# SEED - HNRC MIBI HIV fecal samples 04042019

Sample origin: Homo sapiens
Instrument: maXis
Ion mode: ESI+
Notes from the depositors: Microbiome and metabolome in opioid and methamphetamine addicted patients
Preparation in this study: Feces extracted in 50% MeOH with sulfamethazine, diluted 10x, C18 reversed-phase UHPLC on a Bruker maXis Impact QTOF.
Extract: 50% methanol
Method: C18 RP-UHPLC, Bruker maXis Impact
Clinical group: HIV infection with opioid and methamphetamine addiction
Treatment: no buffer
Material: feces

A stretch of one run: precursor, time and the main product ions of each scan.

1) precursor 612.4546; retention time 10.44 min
   Product m/z      INTENSITY
-----------------------------
       283.266              6
       356.215              4
       370.230             54
       371.235             13
       500.447              3
       548.497              6
       612.453            100

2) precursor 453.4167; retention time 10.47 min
   Product m/z      INTENSITY
-----------------------------
       187.034             10
       453.417            100

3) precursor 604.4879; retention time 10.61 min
   Product m/z      INTENSITY
-----------------------------
       314.217              1
       316.237              1
       348.249              2
       362.262              4
       362.303              1
       471.376              1
       601.514              2
       602.481              5
       602.557              1
       604.488            100

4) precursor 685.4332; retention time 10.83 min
   Product m/z      INTENSITY
-----------------------------
       562.518              1
       685.432            100

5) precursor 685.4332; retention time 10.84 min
   Product m/z      INTENSITY
-----------------------------
       685.433            100

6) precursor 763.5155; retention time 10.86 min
   Product m/z      INTENSITY
-----------------------------
       101.070            100
       102.072              5
       419.258              6
       701.504             33
       702.509             19
       703.513             10
       760.466              8
       760.548              7
       761.459              4
       761.576              6

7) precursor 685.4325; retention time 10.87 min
   Product m/z      INTENSITY
-----------------------------
       620.558              1
       685.432            100

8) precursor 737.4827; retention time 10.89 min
   Product m/z      INTENSITY
-----------------------------
        80.946             16
        82.945              4
       419.247              9
       420.259              5
       620.552             14
       674.599              4
       677.489              5
       679.517             31
       680.532             13
       701.504            100
       702.505             52
       703.509             12
       735.497              8
       737.477              9

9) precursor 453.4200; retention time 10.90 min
   Product m/z      INTENSITY
-----------------------------
       117.957              4
       187.034             11
       453.417            100

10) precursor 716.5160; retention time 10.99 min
   Product m/z      INTENSITY
-----------------------------
       460.277             24
       461.285              5
       577.542              2
       713.444              5
       714.440              2
       716.518            100

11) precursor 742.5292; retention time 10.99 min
   Product m/z      INTENSITY
-----------------------------
       460.277             17
       461.278              6
       576.531              4
       577.533              2
       671.611              3
       674.590              2
       675.493              2
       675.559              3
       689.509              3
       701.505             30
       702.453              2
       702.506              7
       703.520              6
       739.560              2
       740.166              4
       740.505              7
       740.571              2
       740.830              8
       742.532            100

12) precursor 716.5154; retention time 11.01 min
   Product m/z      INTENSITY
-----------------------------
       460.276             19
       461.281              7
       577.523              3
       713.438              9
       714.465              3
       716.518            100

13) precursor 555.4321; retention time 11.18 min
   Product m/z      INTENSITY
-----------------------------
       256.262              8
       280.301              6
       287.194            100
       288.198             16
       298.305             11
       301.208             22
       313.210             11
       536.539             17
       537.542              8
       555.434             18

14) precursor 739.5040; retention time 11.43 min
   Product m/z      INTENSITY
-----------------------------
        80.947             22
        82.943              6
       287.196              4
       419.248              8
       681.539             25
       682.544             20
       683.538              5
       703.523            100
       704.524             49
       705.530             10
       739.506             12

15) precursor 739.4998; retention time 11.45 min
   Product m/z      INTENSITY
-----------------------------
        80.946             10
        82.942             10
       419.254              8
       681.540             24
       682.545             13
       703.523            100
       704.527             42
       705.522              7

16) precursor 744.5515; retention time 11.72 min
   Product m/z      INTENSITY
-----------------------------
       226.941              1
       460.280             24
       461.281              7
       462.283              1
       676.457              4
       744.551            100

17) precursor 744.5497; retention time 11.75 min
   Product m/z      INTENSITY
-----------------------------
       460.279             20
       461.279              9
       462.286              2
       676.457              3
       677.454              2
       744.551            100

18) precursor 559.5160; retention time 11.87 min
   Product m/z      INTENSITY
-----------------------------
        90.975              4
       559.516            100
